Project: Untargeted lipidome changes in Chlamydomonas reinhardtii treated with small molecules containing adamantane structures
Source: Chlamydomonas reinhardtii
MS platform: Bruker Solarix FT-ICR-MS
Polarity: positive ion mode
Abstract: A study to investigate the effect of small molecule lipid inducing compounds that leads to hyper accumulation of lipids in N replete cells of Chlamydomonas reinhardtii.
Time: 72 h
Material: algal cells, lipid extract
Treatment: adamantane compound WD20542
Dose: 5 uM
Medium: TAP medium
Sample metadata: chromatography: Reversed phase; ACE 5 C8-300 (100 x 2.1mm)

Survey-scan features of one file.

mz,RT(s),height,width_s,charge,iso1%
960.454,1451,3.2e6,9,1,58
1383.896,1451,2.9e6,11,1,105
926.721,1451,2.8e6,11,1,54
1436.906,1451,2.7e6,8,-,-
1532.044,1451,2.2e6,7,1,95
876.649,1451,2.0e6,13,-,-
1271.926,1451,1.9e6,12,1,65
960.536,1451,5.8e6,9,-,-
1296.942,1451,3.4e6,13,1,100
635.533,1451,1.8e6,11,-,-
885.497,1452,3.5e6,13,1,65
1690.865,1452,3.5e6,8,1,99
910.587,1452,3.0e6,5,-,-
748.462,1452,2.9e6,9,1,59
1296.866,1452,2.6e6,7,-,-
633.498,1452,2.6e6,10,-,-
575.474,1452,2.6e6,11,-,-
1342.741,1452,2.4e6,5,1,87
714.493,1452,2.4e6,9,-,-
1690.574,1452,2.4e6,7,1,99
1812.436,1452,2.1e6,11,1,87
1087.446,1452,2.0e6,3,1,78
1446.912,1452,1.8e6,15,-,-
869.501,1453,8.2e6,5,1,60
730.513,1453,6.9e6,14,1,54
1495.018,1453,6.1e6,7,1,92
917.465,1453,4.9e6,12,-,-
730.441,1453,4.9e6,15,1,50
741.471,1453,4.5e6,4,-,-
599.481,1453,2.4e6,7,-,-
1394.009,1453,1.8e6,6,1,88
869.387,1453,5.5e6,9,1,61
634.530,1453,4.3e6,13,-,-
887.544,1453,2.8e6,12,-,-
1932.263,1454,4.9e6,20,-,-
1812.079,1454,4.6e6,8,1,128
910.459,1454,2.9e6,8,1,54
434.738,1454,2.7e6,9,2,65
1600.031,1454,2.6e6,14,1,61
634.512,1454,2.0e6,5,-,-
1213.034,1454,1.9e6,13,1,101
869.453,1455,8.3e6,10,1,61
740.399,1455,6.8e6,11,1,45
730.485,1455,5.3e6,11,1,45
910.534,1455,5.2e6,9,1,53
370.232,1455,3.4e6,11,2,45
1480.880,1455,3.0e6,4,1,51
1633.089,1455,2.4e6,7,1,101
1651.930,1455,2.3e6,6,-,-
365.252,1455,2.3e6,11,2,44
752.565,1455,2.3e6,8,-,-
900.706,1455,1.8e6,16,-,-
1479.974,1455,6.7e6,7,1,77
1648.925,1455,5.1e6,6,1,104
748.504,1455,2.8e6,3,-,-
788.580,1455,2.2e6,7,-,-
1419.968,1456,3.9e6,25,-,-
1813.950,1456,2.3e6,5,1,63
960.594,1456,2.3e6,5,-,-
1648.832,1456,2.2e6,3,-,-
156.109,1456,1.9e6,5,-,-
234.156,1457,5.8e6,5,-,-
941.595,1457,5.4e6,20,1,58
468.870,1457,4.3e6,13,-,-
1658.525,1457,3.8e6,15,1,88
731.524,1457,3.3e6,9,-,-
1632.869,1457,2.9e6,5,1,141
187.335,1457,2.3e6,11,-,-
1553.092,1457,2.1e6,13,-,-
599.494,1457,2.1e6,17,-,-
577.497,1457,2.0e6,4,-,-
1658.875,1458,5.5e6,7,1,101
1757.619,1458,3.6e6,10,1,77
1858.078,1459,5.0e6,5,-,-
2217.845,1459,2.1e6,5,-,-
1554.095,1459,2.0e6,11,-,-
664.420,1459,2.0e6,9,-,-
685.190,1459,4.0e6,21,1,60
1758.128,1459,3.8e6,11,-,-
937.321,1459,2.8e6,7,-,-
187.327,1459,2.4e6,7,-,-
942.550,1459,1.8e6,6,-,-
684.190,1460,5.5e6,22,-,-
1418.964,1460,3.8e6,25,-,-
941.421,1460,2.3e6,25,1,54
2217.329,1460,2.3e6,8,1,72
1854.510,1461,7.6e6,15,1,128
312.249,1461,5.8e6,6,-,-
312.552,1461,5.3e6,13,-,-
941.493,1461,4.5e6,17,1,57
312.240,1461,4.4e6,14,3,30
936.897,1461,3.9e6,13,-,-
927.460,1461,1.8e6,15,2,111
312.223,1461,6.1e6,10,-,-
312.544,1461,4.8e6,17,-,-
312.256,1461,4.2e6,11,-,-
234.411,1461,4.1e6,14,-,-
1856.744,1461,4.1e6,5,3,309
469.788,1461,2.8e6,16,-,-
950.585,1461,2.0e6,9,-,-
312.869,1461,1.9e6,15,-,-
234.174,1462,4.1e6,11,-,-
187.336,1462,3.3e6,11,-,-
936.193,1462,3.1e6,13,-,-
2315.963,1462,2.4e6,9,-,-
1932.295,1463,5.0e6,46,-,-
234.169,1463,4.8e6,10,-,-
1928.137,1463,4.2e6,45,-,-
435.773,1463,4.1e6,8,2,48
937.813,1463,3.3e6,13,1,30
937.279,1463,2.9e6,11,-,-
187.341,1463,2.7e6,11,-,-
312.562,1463,2.7e6,11,-,-
187.333,1463,2.2e6,18,-,-
1420.972,1463,2.0e6,23,-,-
234.419,1463,2.0e6,13,-,-
312.536,1463,7.0e6,17,-,-
1854.840,1463,5.6e6,10,-,-
234.406,1463,4.5e6,16,-,-
684.167,1463,3.5e6,11,1,58
1857.535,1463,3.1e6,13,-,-
1742.893,1463,2.6e6,5,-,-
2315.469,1463,2.4e6,10,1,73
234.156,1464,8.1e6,14,-,-
156.109,1464,2.9e6,11,-,-
187.331,1464,2.6e6,11,-,-
939.612,1465,6.8e6,5,-,-
814.481,1465,3.4e6,23,1,58
936.125,1465,1.9e6,16,-,-
1855.852,1465,6.7e6,8,1,57
252.190,1465,4.6e6,21,3,44
312.257,1465,2.3e6,4,-,-
468.267,1467,7.2e6,19,2,58
312.194,1467,6.0e6,17,3,45
187.327,1467,3.3e6,9,-,-
252.174,1467,2.7e6,17,3,51
468.393,1467,2.4e6,5,-,-
407.280,1467,2.3e6,21,-,-
312.567,1467,1.8e6,5,-,-
252.180,1467,5.4e6,22,3,46
937.307,1467,2.0e6,5,-,-
815.573,1467,1.9e6,4,-,-
1675.123,1467,1.8e6,10,-,-
435.782,1468,7.8e6,13,2,46
189.138,1468,3.6e6,17,-,-
189.141,1468,3.4e6,16,-,-
950.481,1468,2.5e6,24,-,-
252.520,1468,2.4e6,17,-,-
799.600,1468,2.2e6,10,-,-
378.306,1469,6.3e6,15,2,32
217.884,1469,5.4e6,5,-,-
798.526,1469,3.6e6,9,-,-
871.233,1469,3.6e6,5,-,-
759.572,1469,6.1e6,19,-,-
871.645,1469,6.0e6,8,-,-
1790.121,1469,5.9e6,11,1,97
950.558,1469,3.3e6,16,-,-
962.639,1469,2.9e6,10,1,54
814.419,1469,1.9e6,12,1,71
1717.160,1469,1.9e6,5,1,91
252.197,1469,1.9e6,5,-,-
312.210,1470,4.2e6,5,-,-
1512.086,1470,3.5e6,15,1,90
1923.999,1470,3.0e6,46,-,-
1658.865,1470,2.9e6,5,1,84
756.318,1470,2.8e6,8,1,50
1199.942,1470,2.0e6,13,1,88
435.821,1471,4.7e6,11,2,54
252.200,1471,2.0e6,23,-,-
252.216,1471,4.3e6,7,3,42
798.597,1471,3.8e6,11,-,-
1635.077,1471,2.8e6,9,1,89
770.601,1471,2.8e6,9,1,44
764.530,1471,2.4e6,9,-,-
764.465,1471,2.0e6,9,-,-
762.584,1471,1.8e6,14,-,-
1687.127,1472,6.5e6,9,1,94
1627.062,1472,5.7e6,17,-,-
1504.918,1472,4.4e6,13,1,94
750.574,1472,2.7e6,15,1,47
778.543,1472,2.4e6,11,-,-
894.508,1473,4.5e6,11,-,-
352.246,1473,3.3e6,15,-,-
951.564,1473,2.6e6,12,-,-
903.522,1473,2.6e6,8,-,-
1609.064,1473,1.9e6,8,1,114
871.873,1473,1.8e6,5,-,-
704.434,1473,5.7e6,15,1,50
1408.043,1473,5.0e6,11,1,95
1611.005,1473,3.6e6,15,1,106
871.799,1473,2.7e6,7,-,-
1460.054,1473,1.8e6,9,1,96
1693.161,1474,4.2e6,12,1,96
436.313,1474,3.2e6,9,-,-
1513.009,1474,2.2e6,8,1,79
378.304,1474,2.1e6,4,-,-
579.525,1475,5.5e6,9,1,47
252.185,1475,5.1e6,17,-,-
1491.997,1475,4.2e6,13,1,54
174.310,1475,2.8e6,11,-,-
217.885,1475,8.4e6,7,-,-
893.499,1475,7.2e6,12,-,-
758.545,1475,6.5e6,7,-,-
768.561,1475,6.0e6,11,1,46
1936.469,1475,5.6e6,45,-,-
768.497,1475,4.7e6,9,1,42
174.314,1475,2.7e6,14,-,-
1519.055,1475,2.6e6,7,1,79
1627.849,1475,2.6e6,7,-,-
798.572,1476,5.5e6,18,1,62
887.525,1476,5.3e6,15,1,60
1497.032,1476,2.9e6,11,1,96
1440.986,1476,2.3e6,5,1,82
928.714,1476,1.9e6,5,-,-
290.536,1477,7.8e6,3,-,-
690.494,1477,5.9e6,13,1,38
217.904,1477,4.2e6,7,-,-
872.652,1477,3.9e6,13,-,-
1441.927,1477,1.8e6,9,-,-
1525.086,1477,5.3e6,7,1,87
577.504,1477,3.4e6,14,-,-
1464.018,1477,3.0e6,9,-,-
1627.815,1477,2.8e6,7,-,-
290.879,1477,2.6e6,9,-,-
387.287,1477,2.5e6,11,-,-
610.530,1477,2.4e6,11,-,-
776.536,1477,2.0e6,14,-,-
352.258,1477,1.9e6,13,-,-
387.272,1478,4.9e6,10,2,46
798.501,1478,4.5e6,13,1,60
774.414,1478,3.3e6,10,1,46
871.107,1478,3.2e6,4,-,-
1625.031,1478,2.1e6,9,-,-
290.555,1479,4.9e6,6,3,28
1446.967,1479,3.3e6,8,-,-
800.539,1479,3.1e6,10,1,61
1654.083,1479,2.1e6,15,-,-
436.214,1479,2.0e6,28,-,-
774.474,1479,7.8e6,10,1,48
1531.109,1479,7.4e6,8,-,-
887.460,1479,5.7e6,13,1,66
1490.021,1479,5.2e6,7,-,-
716.509,1479,3.3e6,21,1,52
1448.025,1479,3.0e6,9,-,-
435.851,1479,2.8e6,5,-,-
1628.814,1479,2.5e6,6,1,62
872.805,1479,2.3e6,14,-,-
387.300,1479,1.9e6,8,2,57
290.502,1480,8.0e6,28,-,-
871.754,1480,6.6e6,7,-,-
800.609,1480,4.4e6,11,1,51
1759.059,1480,4.0e6,11,1,66
1533.117,1480,3.8e6,7,-,-
871.822,1480,3.5e6,6,-,-
1627.553,1480,3.1e6,11,1,105
1473.035,1480,2.3e6,7,1,99
174.510,1480,2.1e6,25,-,-
217.881,1480,2.1e6,7,-,-
775.559,1481,6.6e6,7,1,36
872.280,1481,5.4e6,7,-,-
798.535,1481,3.4e6,5,1,44
436.786,1481,3.0e6,18,2,30
1655.083,1481,2.9e6,9,1,46
800.574,1481,2.5e6,6,1,53
1533.782,1481,2.3e6,3,1,113
174.308,1481,2.0e6,9,-,-
775.534,1481,7.2e6,12,-,-
1562.001,1481,2.9e6,15,-,-
1489.983,1482,6.0e6,7,-,-
174.316,1482,4.8e6,12,-,-
290.493,1482,2.5e6,9,-,-
1765.037,1482,2.5e6,33,-,-
716.452,1482,2.1e6,24,-,-
872.062,1483,7.1e6,24,-,-
872.161,1483,3.9e6,11,-,-
1758.053,1483,3.4e6,13,-,-
580.843,1483,2.4e6,19,3,152
1533.490,1483,2.3e6,26,1,101
436.219,1483,2.0e6,20,-,-
872.722,1483,4.8e6,17,-,-
779.548,1483,2.3e6,13,-,-
871.857,1484,4.1e6,15,-,-
873.653,1484,2.5e6,28,-,-
1512.001,1484,2.3e6,12,-,-
1799.977,1484,1.8e6,7,-,-
290.546,1485,8.0e6,3,-,-
871.777,1485,6.8e6,13,-,-
217.908,1485,5.5e6,18,-,-
174.316,1485,5.5e6,15,-,-
1940.635,1485,4.7e6,7,-,-
174.310,1485,2.6e6,7,-,-
1744.358,1485,4.3e6,16,1,47
435.858,1485,2.7e6,11,-,-
291.191,1485,2.3e6,29,-,-
904.531,1485,2.2e6,12,-,-
904.591,1485,2.1e6,16,1,69
872.667,1486,7.1e6,17,-,-
704.510,1486,3.0e6,8,-,-
581.036,1486,2.1e6,16,3,83
580.647,1487,3.0e6,17,3,101
174.310,1487,2.9e6,4,-,-
580.945,1487,2.5e6,16,-,-
1800.977,1487,2.4e6,19,-,-
581.107,1487,2.1e6,19,-,-
872.897,1487,2.0e6,20,3,87
871.742,1487,4.8e6,5,-,-
290.870,1487,4.7e6,20,-,-
870.833,1487,4.6e6,14,3,93
872.139,1487,4.4e6,13,-,-
174.516,1487,4.0e6,23,-,-
174.321,1488,7.7e6,15,-,-
871.973,1488,7.4e6,13,-,-
290.835,1488,5.5e6,27,-,-
580.678,1488,4.2e6,13,3,109
435.499,1488,3.9e6,15,2,41
1533.731,1488,2.7e6,9,1,89
217.914,1488,2.7e6,7,-,-
174.329,1488,2.6e6,7,-,-
580.710,1488,2.2e6,14,-,-
435.518,1488,2.1e6,11,-,-
290.890,1488,1.8e6,16,-,-
871.023,1489,7.6e6,25,-,-
1744.586,1489,4.5e6,20,-,-
291.183,1489,4.2e6,24,-,-
872.270,1489,4.0e6,4,1,25
580.611,1489,3.1e6,17,-,-
174.327,1489,2.9e6,9,-,-
1745.284,1489,2.8e6,12,-,-
1740.818,1489,2.7e6,10,-,-
580.700,1489,2.7e6,15,-,-
218.385,1489,1.8e6,30,-,-
581.314,1489,1.8e6,17,-,-
1492.001,1489,3.2e6,7,-,-
218.148,1490,4.4e6,25,-,-
218.390,1490,1.8e6,25,-,-
1511.997,1491,2.9e6,15,1,91
1490.813,1491,1.8e6,15,-,-
1766.038,1491,1.8e6,35,-,-
1940.662,1491,4.6e6,45,-,-
872.029,1491,3.7e6,17,1,32
580.773,1491,1.8e6,21,-,-
290.556,1492,5.0e6,13,-,-
174.311,1492,3.2e6,11,-,-
1944.874,1492,3.0e6,45,-,-
872.722,1493,4.6e6,5,-,-
1799.971,1493,1.9e6,4,-,-
1092.705,1493,4.1e6,11,1,71
1421.137,1494,3.4e6,25,1,102
581.044,1494,2.5e6,14,-,-
1764.034,1494,2.2e6,32,-,-
1465.816,1494,1.9e6,11,1,90
1514.018,1494,1.9e6,6,-,-
1569.983,1495,2.0e6,27,1,109
1065.573,1495,1.8e6,30,-,-
1488.005,1495,4.0e6,15,1,97
1436.070,1495,3.4e6,18,1,107
174.513,1495,2.8e6,21,-,-
1506.928,1495,2.5e6,9,1,99
1489.596,1495,2.0e6,15,1,92
1092.571,1495,2.0e6,10,1,73
906.606,1496,4.4e6,10,1,57
906.664,1496,4.1e6,10,1,62
619.518,1497,1.8e6,9,-,-
759.558,1497,7.9e6,5,1,28
1613.022,1497,5.3e6,14,1,102
290.866,1497,4.2e6,29,-,-
707.530,1497,2.8e6,6,-,-
291.176,1497,2.2e6,34,-,-
1255.031,1498,4.9e6,7,1,84
1236.993,1498,3.0e6,13,-,-
854.585,1498,2.4e6,10,1,66
469.291,1498,2.4e6,8,2,65
1298.948,1498,2.1e6,9,1,83
880.650,1498,2.0e6,7,1,66
435.730,1499,4.8e6,9,-,-
939.659,1499,4.7e6,9,-,-
1206.877,1499,4.5e6,4,1,83
938.479,1499,3.4e6,9,1,63
1230.865,1499,3.4e6,6,1,85
733.411,1499,2.0e6,5,-,-
647.432,1499,2.0e6,6,-,-
636.465,1499,4.1e6,9,1,45
707.494,1499,3.6e6,8,-,-
964.564,1499,3.1e6,9,1,70
880.594,1499,1.8e6,17,-,-
1361.003,1500,3.6e6,11,1,76
1235.988,1500,3.5e6,13,-,-
1230.736,1500,3.4e6,9,1,80
601.489,1500,2.0e6,19,-,-
718.549,1500,1.9e6,12,-,-
964.665,1501,4.8e6,9,1,59
436.308,1501,4.3e6,7,-,-
636.500,1501,3.6e6,13,1,40
894.511,1501,2.3e6,23,1,55
964.484,1501,1.9e6,9,1,55
1231.956,1501,4.2e6,4,-,-
798.623,1501,4.0e6,9,1,59
906.696,1501,3.1e6,18,1,67
873.633,1501,2.8e6,7,-,-
854.666,1501,2.4e6,16,1,54
